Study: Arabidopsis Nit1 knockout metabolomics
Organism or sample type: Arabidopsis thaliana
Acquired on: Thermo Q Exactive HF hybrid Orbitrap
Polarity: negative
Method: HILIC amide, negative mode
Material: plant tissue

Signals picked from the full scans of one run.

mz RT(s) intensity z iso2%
83.024 97 8.7e5 1 -
100.003 97 4.9e5 - -
235.997 97 3.5e5 1 35
82.953 98 3.6e6 - -
184.061 98 2.9e6 1 -
112.984 98 4.6e5 - -
226.003 98 4.3e5 - -
315.029 98 3.0e5 1 -
84.950 98 1.4e6 - -
89.023 98 3.1e5 - -
283.982 99 2.6e5 - -
136.862 100 2.3e6 - -
180.923 100 8.4e5 - -
232.764 100 8.2e5 - -
98.906 100 7.7e5 - -
182.921 100 5.6e5 - -
155.873 100 5.3e5 - -
230.766 100 4.7e5 - -
108.934 100 3.5e5 - -
138.859 100 3.2e5 - -
100.904 100 2.8e5 - -
169.833 100 7.9e5 - -
167.836 100 7.0e5 - -
234.761 100 5.4e5 - -
186.113 100 5.1e5 - -
171.831 100 3.7e5 - -
157.871 100 2.9e5 - -
123.901 100 2.7e5 - -
223.798 100 2.6e5 - -
175.024 101 2.1e6 1 1
159.065 101 1.2e6 1 -
73.028 101 5.8e5 - -
83.024 101 5.5e5 - -
93.045 101 4.0e5 - -
294.047 101 3.2e5 - -
115.003 102 3.3e6 1 -
267.028 102 1.0e6 1 31
297.138 102 6.8e5 1 -
71.013 102 6.5e5 1 -
137.035 102 2.9e6 1 -
196.025 102 1.5e6 1 -
152.034 102 2.7e5 1 -
165.030 102 5.4e5 1 -
207.051 103 1.6e6 1 2
197.022 103 4.1e5 1 35
101.023 103 4.0e5 - -
171.011 103 3.6e5 1 -
61.987 104 4.2e6 - -
320.078 104 6.1e5 1 -
99.008 104 4.7e5 - -
260.057 104 3.4e5 1 -
128.958 104 3.0e5 - -
61.987 105 4.1e6 - -
112.984 105 4.9e5 - -
187.061 105 2.9e5 1 -
179.055 105 2.9e5 - -
101.933 105 2.6e5 - -
383.074 105 2.5e5 1 -
115.920 105 5.1e5 - -
389.125 105 3.0e5 1 -
323.135 106 2.9e5 1 -
173.045 106 2.6e5 - -
99.008 108 5.3e5 - -
255.822 109 3.6e5 - -
257.819 109 3.4e5 - -
171.065 109 3.1e5 1 -
128.958 109 3.1e5 - -
223.036 109 8.4e5 1 -
161.045 109 7.7e5 1 -
162.838 109 4.8e5 - -
160.841 109 4.6e5 - -
141.018 110 3.7e5 - -
237.061 111 3.2e6 1 1
227.032 111 2.7e6 1 33
159.029 111 1.5e6 1 -
191.055 111 1.5e6 1 2
99.008 111 5.9e5 1 -
111.008 111 5.0e5 - -
142.998 111 3.9e5 1 -
127.003 111 3.7e5 1 -
208.985 111 4.9e5 1 34
91.002 112 1.6e6 - -
115.003 112 5.4e5 - -
144.922 112 4.8e5 - -
166.050 112 2.6e5 1 -
175.024 113 1.7e6 1 2
89.023 113 3.2e5 - -
111.008 113 4.7e5 1 -
165.018 114 5.4e5 1 -
110.975 114 1.5e6 - -
183.006 115 3.2e6 1 34
147.029 115 3.9e6 1 1
193.035 115 3.7e6 1 2
415.198 115 9.7e5 1 3
299.090 115 6.1e5 1 29
551.178 115 2.8e5 - -
789.263 115 2.6e5 1 -
187.860 116 5.7e5 - -
189.857 116 3.6e5 - -
116.927 116 3.3e5 - -
309.119 116 2.8e6 1 2
214.880 117 1.3e6 1 30
210.025 117 1.8e6 1 -
248.922 117 4.0e5 - -
223.872 117 2.9e5 - -
364.115 118 2.3e6 - -
326.109 118 2.2e6 1 3
301.119 118 1.3e6 1 -
294.047 118 7.9e5 1 -
221.874 118 4.2e5 - -
324.057 118 2.5e5 - -
365.119 119 4.5e5 - -
134.894 119 3.6e5 - -
852.258 121 1.3e6 1 14
128.034 122 1.8e6 - -
100.932 122 9.9e5 - -
463.146 123 2.5e6 1 5
360.094 123 9.3e5 1 -
145.050 123 7.3e5 - -
61.397 124 4.5e5 - -
62.584 124 4.1e5 - -
236.005 124 6.7e5 - -
254.015 124 4.1e5 - -
415.198 124 3.4e5 - -
191.019 125 3.8e5 - -
163.881 125 3.4e5 - -
248.894 125 2.4e6 - -
250.892 125 1.1e6 - -
151.006 125 4.1e5 - -
369.094 125 3.7e5 - -
362.073 125 3.1e5 - -
345.021 125 2.6e5 - -
120.034 125 2.6e5 - -
61.990 127 3.2e6 - -
430.172 127 1.7e6 1 -
265.912 127 7.1e5 - -
299.892 127 3.7e5 - -
155.873 127 3.6e5 - -
446.167 127 6.0e5 - -
398.109 127 3.3e5 - -
446.131 128 4.8e5 - -
62.587 129 7.9e5 - -
61.395 129 7.7e5 - -
239.092 129 4.7e5 - -
431.192 130 3.0e6 - -
329.088 130 6.9e5 - -
112.048 130 5.2e5 - -
112.045 130 1.1e6 - -
306.010 130 3.2e5 - -
147.029 131 1.8e6 - -
587.246 132 3.9e5 - -
434.193 132 2.8e5 - -
359.078 133 8.1e5 - -
186.905 133 3.9e6 - -
159.886 133 2.8e6 - -
188.903 133 1.7e6 - -
161.884 133 1.5e6 - -
61.580 133 4.7e5 - -
89.023 134 4.2e5 - -
420.151 135 3.3e6 1 -
410.167 135 7.3e5 - -
62.397 136 7.2e5 - -
174.040 137 2.9e6 - -
87.007 137 1.2e6 - -
446.167 137 8.7e5 - -
175.024 137 7.4e5 - -
84.008 137 8.6e5 - -
240.902 137 5.5e5 - -
237.036 138 1.8e6 - -
124.983 138 1.4e6 - -
396.105 138 4.2e6 - -
448.110 138 1.6e6 - -
326.109 138 8.0e5 - -
61.398 138 7.8e5 - -
62.251 138 3.2e5 - -
397.108 140 6.9e5 - -
62.585 140 1.0e6 - -
61.580 141 8.8e5 - -
449.114 142 4.4e5 - -
412.082 142 4.0e5 - -
293.167 143 4.7e5 - -
62.387 143 3.4e5 - -
62.588 144 1.4e6 - -
424.136 144 6.8e5 - -
446.167 145 6.8e5 - -
406.099 145 4.4e5 - -
263.016 146 1.5e6 - -
182.045 146 1.3e6 - -
265.912 146 8.6e5 - -
200.019 146 7.2e5 - -
164.937 146 4.2e5 - -
344.102 146 4.2e5 - -
254.015 146 5.4e5 - -
115.920 146 4.9e5 - -
61.396 147 8.3e5 - -
286.897 147 5.5e5 - -
247.892 148 4.5e5 - -
429.064 150 4.5e5 - -
175.024 150 8.0e5 - -
149.912 150 2.7e5 - -
